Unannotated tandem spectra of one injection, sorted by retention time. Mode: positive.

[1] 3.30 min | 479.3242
479.3231   100
443.2764   3
443.2548   1
443.2083   2
441.2053   1
421.2094   4
419.2333   6
397.2441   1
383.2555   1
376.2099   1
369.1687   1
367.1598   2
329.2496   1
323.2176   2
309.2171   9
301.1345   1
173.0725   2
89.1135   2
88.1127   10
59.0615   18

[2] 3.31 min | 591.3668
591.3659   100
574.4005   1
574.3577   3
574.3198   2
487.2636   4
428.2997   1
313.1593   2
307.2794   3
307.2608   12
301.1659   2
301.1376   7
280.1722   2
237.1192   1
60.0671   1
59.0622   2

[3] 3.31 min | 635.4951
635.4953   100
633.5002   2
553.2525   2
329.2452   32
301.1438   2
184.0725   4

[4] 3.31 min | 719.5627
719.5568   47
717.2537   6
702.5203   8
675.4931   11
659.4930   8
659.2852   49
604.5350   35
413.2636   100
391.2888   5
329.2394   22

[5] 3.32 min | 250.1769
250.1792   100
233.2100   6
233.1780   7
215.1352   6
215.1270   16
215.0939   7
209.0799   3
208.1751   9
204.1995   2
204.1434   7
191.1509   3
171.1353   8
167.0275   3
164.9220   3
164.1091   3
152.0140   2
149.0554   1
125.0740   3
124.0918   2
117.0846   1
95.0836   4
79.0573   3
69.0700   1
59.0470   2

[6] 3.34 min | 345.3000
345.3022   51
329.0040   12
328.2587   4
328.0818   82
328.0117   12
327.3369   4
327.2863   100
327.2577   5
327.2241   7
309.2481   11
304.1467   6
285.1657   40
271.2621   6
262.9782   8
253.2566   21
252.9999   5
241.0683   5
229.0958   5
181.0142   7
175.0002   6
123.1190   5
98.9850   6
57.0740   5

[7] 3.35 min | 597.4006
597.4021   83
580.3691   5
219.1741   100

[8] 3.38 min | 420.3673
420.3615   55
403.3473   72
403.1512   5
385.3641   8
385.3322   100
379.2230   11
367.3327   11
338.1995   21
325.0359   17
313.0077   11
295.0037   5
171.1366   4
149.0206   4
133.0843   5

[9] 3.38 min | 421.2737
421.2709   100
404.3444   11
404.3199   2
403.3470   2
386.3587   4
386.3363   26
368.3388   7
361.1546   3
339.2162   5
338.9715   10
326.0592   2
326.0356   3
314.0188   4
257.0065   10
256.9614   2
193.1362   3
169.0250   48
113.0001   12
59.0628   4

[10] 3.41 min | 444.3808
444.3784   100
427.3737   4
427.3444   3
409.3731   2
395.3342   4
384.2572   3
324.2280   15
323.2175   3
310.2145   3
193.1853   2
185.1164   2
59.0621   32

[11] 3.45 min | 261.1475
201.0669   40
200.0596   29
174.1082   6
160.0455   8
160.0341   20
160.0127   5
160.0030   16
159.0328   46
158.9902   11
149.0217   13
141.0023   34
140.0021   41
100.0411   4
99.9806   28
98.9769   100
88.1184   6
54.9882   5

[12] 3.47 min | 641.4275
641.4261   100
624.4080   6
363.2577   4
301.1401   8
219.1745   100

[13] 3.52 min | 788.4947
788.5002   100
785.9661   2
603.5345   36
398.2878   3
397.2912   2
184.0728   10
59.0629   2

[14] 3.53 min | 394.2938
394.2959   100
377.3354   13
281.1582   4
195.1167   4
170.0402   8
169.0389   7
168.0347   12
167.0370   22
152.0266   27
151.0298   59
150.0257   48
149.0236   49
95.0893   4
57.0699   3

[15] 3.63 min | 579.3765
301.1403   100
184.0726   5

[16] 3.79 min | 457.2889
457.2903   100
440.4153   2
440.2465   2
423.2422   6
415.2976   8
401.2221   57
397.2910   31
345.1700   11
345.1568   8
337.2442   12
323.2260   10
289.1019   8
285.1609   11

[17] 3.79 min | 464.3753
464.3800   100
447.3796   2
447.2893   14
446.2889   1
429.3808   3
429.0835   2
423.3275   13
292.2978   2
184.0787   2
181.0244   1
124.9998   2
86.0979   1
74.0972   20

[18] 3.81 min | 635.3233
635.3260   100
618.4268   1
579.2601   17
523.2004   12
467.1368   5
361.0864   2
335.1681   1
297.1296   1
279.1117   2
271.2000   2
223.0522   1
219.1731   2
163.1100   2

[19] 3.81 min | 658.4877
658.4915   100
641.4999   2
641.4409   1
641.3908   3
623.4772   1
600.2891   1
598.3369   1
598.2678   2
598.1677   1
538.2830   1
495.3903   1
467.3912   1
459.2730   1
459.2514   4
267.1745   2
221.1333   1
177.1145   1
177.0893   14
133.0647   2
59.0628   1

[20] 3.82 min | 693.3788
693.3881   100
633.2775   1
578.5233   22
577.5539   2
415.2691   23
414.2699   29
413.2671   13
303.1437   6
302.1425   9
301.1404   7
59.0634   3

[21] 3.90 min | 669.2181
669.2209   100
652.3581   6
650.8870   2
609.3047   2
609.0452   1
608.8571   3
606.8788   1
590.8408   1
546.8947   4
502.8854   1
413.2518   2
279.1251   1
279.0854   2
219.1745   2
59.0632   14

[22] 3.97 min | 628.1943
628.1927   88
611.1678   7
593.1568   8
445.1188   27
429.0883   13
371.1007   100
355.0685   84
341.0175   14
297.0821   7
281.0502   15
266.9981   15
223.0628   21
207.0308   5

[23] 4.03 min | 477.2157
477.2174   85
460.3038   7
435.1698   100
417.1652   30
414.8675   6
391.2818   6
390.2730   5
379.1043   10
361.0918   12
229.0024   37
183.0414   19
165.0288   11
149.0277   5
117.0069   4

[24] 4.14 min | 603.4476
603.4437   100
545.4017   3
544.3525   4
544.3277   2
543.3412   2
527.3948   5
527.3707   1
483.3246   2
423.2994   1
420.3483   1
415.3364   11
413.2770   1
398.3780   1
398.3700   1
338.3171   1
146.9805   2
59.0645   3

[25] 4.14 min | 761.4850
761.4854   100
744.4564   10
688.3907   3
219.1741   67
179.1068   3

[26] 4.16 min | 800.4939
800.4983   100
782.5552   1
685.6058   2
641.5605   1
627.5339   1
414.2723   1
410.3253   2
409.3269   1
393.2915   11
392.2854   16
391.2896   9
280.1553   1
279.1556   1
261.1490   1
167.0341   1
150.0255   1
149.0234   4
113.1316   1
59.0633   2

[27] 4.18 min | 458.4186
458.4122   100
441.3984   5
441.3470   6
441.3183   7
423.3758   9
423.3141   4
416.3520   13
409.3470   3
398.3502   11
398.3248   8
398.3010   16
377.3399   6
88.1125   70

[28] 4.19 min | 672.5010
672.5017   100
655.4888   2
655.3988   2
655.3666   2
654.5430   1
654.5182   2
571.4116   2
571.3895   2
547.0292   2
492.4832   2
459.2716   3
459.2507   2
394.3011   21
393.2955   15
302.1393   1
301.1431   2
264.2687   3
177.0893   16
133.0616   2

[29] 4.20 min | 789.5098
772.5683   6
729.3213   6
687.1868   5
604.5882   6
604.5391   100
603.5498   9
398.2998   6
185.0749   5
184.0730   41
59.0621   5

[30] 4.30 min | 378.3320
378.3344   100
361.3223   1
343.3164   2
343.2249   1
295.1319   1
262.0455   2
257.9646   1
256.9624   2
255.9795   1
100.1124   11
83.0867   1

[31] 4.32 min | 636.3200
636.3203   14
619.2933   100
589.2816   11

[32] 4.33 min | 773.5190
773.5294   100
756.5775   1
756.4067   1
713.4689   2
713.4476   5
691.3990   3
658.5865   1
497.3113   2
495.2809   3
413.2659   16
383.1976   2
382.3570   1
353.2402   1
301.1337   3
219.1700   1
185.0734   1
184.0823   1
184.0693   3
149.0234   1

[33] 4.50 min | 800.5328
800.5405   100
782.6410   6
782.5980   2
782.5578   3
771.0057   1
741.4805   3
740.4933   2
740.3175   1
720.5336   2
702.4427   1
685.6080   5
620.5870   5
602.6176   1
413.2642   1
409.3070   3
393.2935   16
392.2910   20
391.2842   22
280.1552   2
264.2709   2
219.1682   1
184.0757   3
167.0329   1
150.0299   2
149.0218   4
59.0611   2

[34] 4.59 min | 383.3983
366.3644   9
365.3164   6
301.1399   100

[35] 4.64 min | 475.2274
475.2248   75
419.1644   100
418.1584   32
417.1575   11
363.1008   7
362.0987   5
147.0189   6

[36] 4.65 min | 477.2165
477.2171   9
417.1573   100
361.0956   39
335.1763   52
305.0335   15
279.1133   27
271.2038   17
223.0509   15
215.1408   11

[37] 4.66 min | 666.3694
666.3665   100
621.3085   94
565.2424   9
509.1820   11

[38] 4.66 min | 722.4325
722.4270   100
621.3098   39
565.2448   2
509.1821   2
102.1279   26

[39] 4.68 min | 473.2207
473.2220   51
417.1595   100
361.1906   5
361.0961   11
305.0307   5
229.0017   4
165.0304   5
147.0199   11

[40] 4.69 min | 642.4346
642.4366   18
625.4109   18
625.3216   100
624.3170   6
569.2572   11
568.2652   7
513.1973   10
512.1923   8
505.3529   11
385.2924   9

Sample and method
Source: Mus musculus
Study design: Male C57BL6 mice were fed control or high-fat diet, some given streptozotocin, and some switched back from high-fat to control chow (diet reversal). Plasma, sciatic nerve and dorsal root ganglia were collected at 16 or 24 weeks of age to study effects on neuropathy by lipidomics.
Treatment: high-fat diet plus streptozotocin, diet reversed to control
Strain: C57BL/6
Material: sciatic nerve
Time: 24 weeks of age
Title: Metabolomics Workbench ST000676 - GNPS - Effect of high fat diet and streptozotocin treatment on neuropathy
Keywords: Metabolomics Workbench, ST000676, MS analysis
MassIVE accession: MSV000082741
